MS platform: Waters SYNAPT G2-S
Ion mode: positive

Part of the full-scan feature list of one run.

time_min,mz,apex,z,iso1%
11.62,749.264,6.7e2,-,-
11.62,167.035,4.5e2,-,-
11.62,450.193,4.3e2,-,-
11.62,430.278,3.5e2,-,-
11.64,1056.617,6.6e2,-,-
11.64,231.993,6.5e2,-,-
11.64,347.079,5.3e2,-,-
11.64,330.253,5.2e2,-,-
11.64,598.218,3.7e2,-,-
11.64,1012.596,3.6e2,-,-
11.64,254.015,3.5e2,-,-
11.64,154.036,3.2e2,-,-
11.64,662.280,3.2e2,-,-
11.66,228.983,8.5e2,-,-
11.66,586.413,6.6e2,-,-
11.66,570.287,6.4e2,-,-
11.66,239.003,4.9e2,-,-
11.66,210.008,4.8e2,-,-
11.66,520.373,4.7e2,-,-
11.66,285.220,4.4e2,-,-
11.66,280.263,3.9e2,-,-
11.66,136.026,3.5e2,-,-
11.66,343.228,3.3e2,-,-
11.67,438.147,7.0e2,-,-
11.67,238.986,6.9e2,-,-
11.67,268.013,5.4e2,-,-
11.67,730.163,3.8e2,-,-
11.67,347.313,3.3e2,-,-
11.67,536.170,3.1e2,-,-
11.69,744.488,7.2e2,-,-
11.69,257.083,6.7e2,-,-
11.69,303.232,6.1e2,-,-
11.69,716.330,4.6e2,-,-
11.71,745.584,7.2e2,-,-
11.71,447.183,6.3e2,-,-
11.71,332.080,5.8e2,-,-
11.71,805.607,5.0e2,-,-
11.71,491.151,4.4e2,-,-
11.71,177.073,4.3e2,-,-
11.73,195.122,8.8e2,-,-
11.73,279.232,7.1e2,-,-
11.73,237.055,6.3e2,-,-
11.73,692.290,5.6e2,-,-
11.73,358.105,5.1e2,-,-
11.73,750.367,3.8e2,-,-
11.73,266.999,3.4e2,-,-
11.73,803.619,3.3e2,-,-
11.74,671.278,5.8e2,-,-
11.74,578.242,4.9e2,-,-
11.74,253.071,4.7e2,-,-
11.74,122.014,4.7e2,-,-
11.74,521.382,4.7e2,-,-
11.74,179.055,4.6e2,-,-
11.74,650.263,4.4e2,-,-
11.74,809.338,4.4e2,-,-
11.74,120.089,3.6e2,-,-
11.74,751.261,3.5e2,-,-
11.74,195.995,3.4e2,-,-
11.74,223.094,3.2e2,-,-
11.76,242.032,6.3e2,-,-
11.76,675.195,4.3e2,-,-
11.76,230.014,4.3e2,-,-
11.76,826.345,3.9e2,-,-
11.76,302.982,3.6e2,-,-
11.78,563.152,6.5e2,-,-
11.78,276.268,6.1e2,-,-
11.78,586.304,6.0e2,-,-
11.78,272.294,4.7e2,-,-
11.78,230.980,4.5e2,-,-
11.78,180.998,4.4e2,-,-
11.78,350.089,4.2e2,-,-
11.78,644.273,4.1e2,-,-
11.79,478.188,8.6e2,-,-
11.79,315.073,7.1e2,-,-
11.79,149.024,6.4e2,-,-
11.79,361.176,6.2e2,-,-
11.79,357.145,5.8e2,-,-
11.79,711.219,5.6e2,-,-
11.79,119.998,5.0e2,-,-
11.79,254.015,4.2e2,-,-
11.81,296.059,7.9e2,-,-
11.81,227.004,5.7e2,-,-
11.81,149.044,5.6e2,-,-
11.81,408.225,4.2e2,-,-
11.81,458.470,3.7e2,-,-
11.83,166.038,7.4e2,-,-
11.83,245.013,5.8e2,-,-
11.83,259.012,5.4e2,-,-
11.83,416.204,5.3e2,-,-
11.83,687.310,5.2e2,-,-
11.83,272.091,5.0e2,-,-
11.83,326.377,3.6e2,-,-
11.83,662.277,3.4e2,-,-
11.86,241.070,9.1e2,-,-
11.86,264.232,9.0e2,-,-
11.86,273.097,8.7e2,-,-
11.86,287.092,7.7e2,-,-
11.86,280.118,7.4e2,-,-
11.86,154.983,7.3e2,-,-
11.86,138.988,7.1e2,-,-
11.86,298.099,6.7e2,-,-
11.86,967.480,6.5e2,-,-
11.86,262.107,6.2e2,-,-
11.86,341.139,6.0e2,-,-
11.86,185.029,5.4e2,-,-
11.86,450.165,5.2e2,-,-
11.86,642.329,5.1e2,-,-
11.86,376.357,4.9e2,-,-
11.86,271.027,4.4e2,-,-
11.86,847.271,3.6e2,-,-
11.87,239.056,8.0e2,-,-
11.87,255.979,5.9e2,-,-
11.87,616.229,5.3e2,-,-
11.87,509.181,4.4e2,-,-
11.87,281.102,4.2e2,-,-
11.89,357.193,8.8e2,-,-
11.89,937.678,8.0e2,-,-
11.89,790.584,6.4e2,-,-
11.89,279.176,6.2e2,-,-
11.89,642.333,5.7e2,-,-
11.91,391.196,8.9e2,-,-
11.91,170.030,8.7e2,-,-
11.91,256.118,7.5e2,-,-
11.91,750.257,6.5e2,-,-
11.91,808.335,5.4e2,-,-
11.91,730.356,5.2e2,-,-
11.91,167.035,4.5e2,-,-
11.93,671.192,8.0e2,-,-
11.93,614.316,4.4e2,-,-
11.93,280.096,4.3e2,-,-
11.94,309.188,9.0e2,-,-
11.94,693.454,7.5e2,-,-
11.94,273.076,5.6e2,-,-
11.94,395.207,5.5e2,-,-
11.94,347.950,4.0e2,-,-
11.96,387.092,5.8e2,-,-
11.98,553.442,8.2e2,-,-
11.98,400.162,8.0e2,-,-
11.98,355.154,6.3e2,-,-
11.98,287.112,5.0e2,-,-
11.98,296.058,4.6e2,-,-
11.98,253.072,4.3e2,-,-
11.99,677.420,7.4e2,-,-
11.99,928.338,5.8e2,-,-
11.99,774.433,4.6e2,-,-
12.01,280.263,4.3e2,-,-
12.03,228.056,7.3e2,-,-
12.03,542.222,5.9e2,-,-
12.03,710.930,4.8e2,-,-
12.03,718.303,4.6e2,-,-
12.05,699.906,8.4e2,-,-
12.05,497.423,7.3e2,-,-
12.05,696.433,7.0e2,-,-
12.05,717.942,5.3e2,-,-
12.06,408.361,6.6e2,-,-
12.06,673.917,5.2e2,-,-
12.06,690.220,4.7e2,-,-
12.06,136.027,4.4e2,-,-
12.10,193.035,6.6e2,-,-
12.10,458.471,4.9e2,-,-
12.13,283.118,9.2e2,-,-
12.13,159.062,9.0e2,-,-
12.13,139.006,8.9e2,-,-
12.13,181.014,8.7e2,-,-
12.13,213.058,8.5e2,-,-
12.13,210.046,8.3e2,-,-
12.13,197.010,8.2e2,-,-
12.13,1034.380,7.6e2,-,-
12.13,227.986,7.2e2,-,-
12.13,196.993,7.1e2,-,-
12.13,219.065,7.1e2,-,-
12.13,194.048,6.7e2,-,-
12.13,250.071,6.7e2,-,-
12.13,133.014,6.5e2,-,-
12.13,197.061,6.1e2,-,-
12.13,256.051,5.4e2,-,-
12.13,740.462,5.2e2,-,-
12.13,296.092,4.8e2,-,-
12.14,165.070,8.8e2,-,-
12.14,283.263,6.8e2,-,-
12.14,473.157,5.3e2,-,-
12.16,1153.694,8.7e2,-,-
12.16,180.020,6.6e2,-,-
12.18,1109.669,8.6e2,-,-
12.18,280.096,5.0e2,-,-
12.19,227.004,7.8e2,-,-
12.19,251.045,6.6e2,-,-
12.19,240.232,5.7e2,-,-
12.21,461.150,7.3e2,-,-
12.23,985.542,8.8e2,-,-
12.23,198.046,6.7e2,-,-
12.23,470.182,3.8e2,-,-
12.25,616.461,6.6e2,-,-
12.26,253.143,9.3e2,-,-
12.26,572.435,8.1e2,-,-
12.26,710.199,4.8e2,-,-
12.28,1196.878,5.2e2,-,-
12.30,528.407,7.3e2,-,-
12.30,687.311,6.3e2,-,-
12.30,600.464,4.7e2,-,-
12.31,751.239,7.3e2,-,-
12.31,377.325,6.6e2,-,-
12.31,890.674,5.6e2,-,-
12.33,238.986,6.2e2,-,-
12.33,440.356,5.9e2,-,-
12.33,379.305,5.6e2,-,-
12.33,498.399,4.5e2,-,-
12.33,637.208,3.7e2,-,-
12.35,535.169,8.2e2,-,-
12.35,532.373,7.5e2,-,-
12.35,1158.704,6.8e2,-,-
12.35,571.289,4.8e2,-,-
12.35,239.003,3.8e2,-,-
12.37,477.139,7.7e2,-,-
12.37,327.089,7.4e2,-,-
12.37,179.056,6.5e2,-,-
12.37,849.360,5.9e2,-,-
12.37,208.975,4.5e2,-,-
12.39,532.149,7.6e2,-,-
12.39,373.040,7.4e2,-,-
12.39,645.270,5.5e2,-,-
12.39,272.973,4.4e2,-,-
12.39,214.967,3.8e2,-,-
12.39,672.282,3.7e2,-,-
12.39,313.038,3.4e2,-,-
12.41,761.329,8.3e2,-,-
12.41,633.260,5.5e2,-,-
12.41,514.126,4.6e2,-,-
12.41,231.993,4.3e2,-,-
12.41,654.179,4.2e2,-,-
12.41,780.271,4.0e2,-,-
12.41,443.335,3.9e2,-,-
12.43,964.694,9.3e2,-,-
12.43,850.365,5.4e2,-,-
12.43,326.377,4.7e2,-,-
12.43,376.202,4.6e2,-,-
12.43,706.251,4.5e2,-,-
12.45,711.226,6.7e2,-,-
12.45,769.197,6.2e2,-,-
12.45,299.076,5.6e2,-,-
12.45,361.192,4.9e2,-,-
12.45,524.210,4.8e2,-,-
12.45,228.102,4.0e2,-,-
12.46,435.367,7.2e2,-,-
12.46,245.014,5.2e2,-,-
12.46,692.290,5.0e2,-,-
12.48,457.350,5.3e2,-,-
12.48,258.221,4.6e2,-,-
12.50,809.335,8.4e2,-,-
12.50,892.413,6.8e2,-,-
12.50,249.067,6.4e2,-,-
12.50,195.123,6.3e2,-,-
12.50,947.277,6.1e2,-,-
12.50,628.244,6.0e2,-,-
12.50,417.253,6.0e2,-,-
12.50,282.993,5.6e2,-,-
12.50,790.330,5.5e2,-,-
12.50,438.146,5.1e2,-,-
12.50,550.271,4.4e2,-,-
12.50,447.218,3.4e2,-,-
12.51,254.015,8.8e2,-,-
12.51,671.212,8.2e2,-,-
12.51,571.289,4.9e2,-,-
12.51,598.215,4.5e2,-,-
12.51,285.334,4.1e2,-,-
12.51,829.261,3.5e2,-,-
12.53,243.288,8.6e2,-,-
12.53,593.238,7.7e2,-,-
12.53,548.178,5.8e2,-,-
12.53,486.501,5.2e2,-,-
12.53,543.225,5.0e2,-,-
12.53,776.295,4.1e2,-,-
12.53,284.972,3.8e2,-,-
12.53,259.012,3.6e2,-,-
12.55,762.331,8.2e2,-,-
12.55,655.494,8.2e2,-,-
12.55,337.219,7.9e2,-,-
12.55,319.207,6.0e2,-,-
12.55,550.264,5.9e2,-,-
12.55,301.004,5.1e2,-,-
12.57,228.268,9.2e2,-,-
12.57,869.370,8.9e2,-,-
12.57,671.278,7.2e2,-,-
12.57,677.476,6.3e2,-,-
12.57,610.424,6.0e2,-,-
12.57,280.097,5.8e2,-,-
12.57,526.430,4.9e2,-,-
12.57,717.332,4.4e2,-,-
12.57,868.300,4.3e2,-,-
12.57,255.014,4.3e2,-,-
12.57,656.531,4.0e2,-,-
12.57,473.100,3.7e2,-,-
12.58,750.369,7.7e2,-,-
12.58,719.308,7.0e2,-,-
12.58,751.255,5.4e2,-,-
12.58,656.345,4.9e2,-,-
12.58,193.035,4.6e2,-,-
12.58,791.320,4.5e2,-,-
12.58,850.358,4.0e2,-,-
12.58,643.331,3.8e2,-,-
12.60,549.264,7.6e2,-,-
12.60,357.102,7.6e2,-,-
12.60,535.168,7.3e2,-,-
12.60,594.229,6.4e2,-,-
12.60,600.319,5.1e2,-,-
12.62,656.220,6.2e2,-,-
12.62,602.428,6.1e2,-,-
12.62,980.596,5.2e2,-,-
12.62,762.384,4.5e2,-,-
12.63,418.156,8.0e2,-,-
12.63,732.321,5.6e2,-,-
12.63,194.978,4.4e2,-,-
12.66,441.320,8.9e2,-,-
12.66,238.038,8.6e2,-,-
12.66,587.367,8.2e2,-,-
12.66,662.280,7.6e2,-,-
12.66,495.114,7.4e2,-,-
12.66,870.372,6.8e2,-,-
12.66,268.013,6.3e2,-,-
12.66,692.293,5.8e2,-,-
12.66,631.894,5.5e2,-,-
12.66,509.179,5.1e2,-,-
12.66,154.004,5.1e2,-,-
12.66,614.483,5.0e2,-,-
12.66,928.450,3.8e2,-,-
12.68,558.402,6.7e2,-,-
12.68,600.864,6.2e2,-,-
12.68,304.964,5.0e2,-,-
12.68,1098.775,3.9e2,-,-
12.70,536.165,6.5e2,-,-
12.70,372.326,6.3e2,-,-
12.71,1054.740,5.6e2,-,-
12.71,906.666,5.4e2,-,-
12.71,637.222,5.0e2,-,-
12.71,851.276,4.5e2,-,-
12.73,373.309,6.7e2,-,-
12.73,304.858,5.1e2,-,-
12.73,556.837,4.2e2,-,-
12.73,313.036,4.1e2,-,-
12.75,305.242,8.1e2,-,-
12.75,515.847,6.7e2,-,-
12.75,908.241,5.4e2,-,-
12.75,285.334,4.4e2,-,-
12.77,337.289,6.8e2,-,-
12.78,493.833,6.9e2,-,-
12.78,792.396,5.9e2,-,-
12.80,672.194,8.0e2,-,-
12.80,645.272,5.5e2,-,-
12.82,477.134,6.7e2,-,-
12.82,611.253,6.5e2,-,-
12.82,564.153,6.4e2,-,-
12.82,556.439,4.4e2,-,-
12.83,327.089,7.0e2,-,-
12.83,491.153,4.7e2,-,-
12.83,193.035,4.0e2,-,-
12.85,609.433,7.2e2,-,-
12.85,571.289,5.8e2,-,-
12.85,732.356,3.2e2,-,-
12.87,570.287,9.2e2,-,-
12.87,1118.744,7.9e2,-,-
12.87,919.531,5.8e2,-,-
12.87,692.292,5.4e2,-,-
12.87,254.016,5.3e2,-,-
12.87,706.250,4.6e2,-,-
12.87,966.691,4.1e2,-,-
12.87,594.231,4.0e2,-,-
12.89,300.326,9.0e2,-,-
12.89,631.448,4.9e2,-,-
12.89,770.197,4.4e2,-,-
12.89,776.300,4.2e2,-,-
12.90,587.424,9.0e2,-,-
12.90,194.012,5.8e2,-,-
12.90,1156.809,5.7e2,-,-
12.90,645.266,4.6e2,-,-
12.90,266.033,3.8e2,-,-
12.93,168.019,8.9e2,-,-
12.93,373.041,8.2e2,-,-
12.93,356.025,8.2e2,-,-
12.93,671.281,6.7e2,-,-
12.93,671.211,6.5e2,-,-
12.93,477.138,6.4e2,-,-
12.93,282.994,6.2e2,-,-
12.93,239.002,5.9e2,-,-
12.93,168.998,5.8e2,-,-
12.93,430.211,5.4e2,-,-
12.93,447.219,5.4e2,-,-
12.93,179.056,4.4e2,-,-
12.93,286.218,4.3e2,-,-
12.93,354.009,3.6e2,-,-
12.93,245.013,3.4e2,-,-
12.93,197.975,3.4e2,-,-
12.95,244.996,8.4e2,-,-
12.95,387.092,8.4e2,-,-
12.95,230.014,8.2e2,-,-
12.95,294.043,7.6e2,-,-
12.95,715.574,7.4e2,-,-
12.95,759.605,6.1e2,-,-
12.95,524.212,5.7e2,-,-
12.95,1054.740,4.9e2,-,-
12.95,149.023,4.7e2,-,-
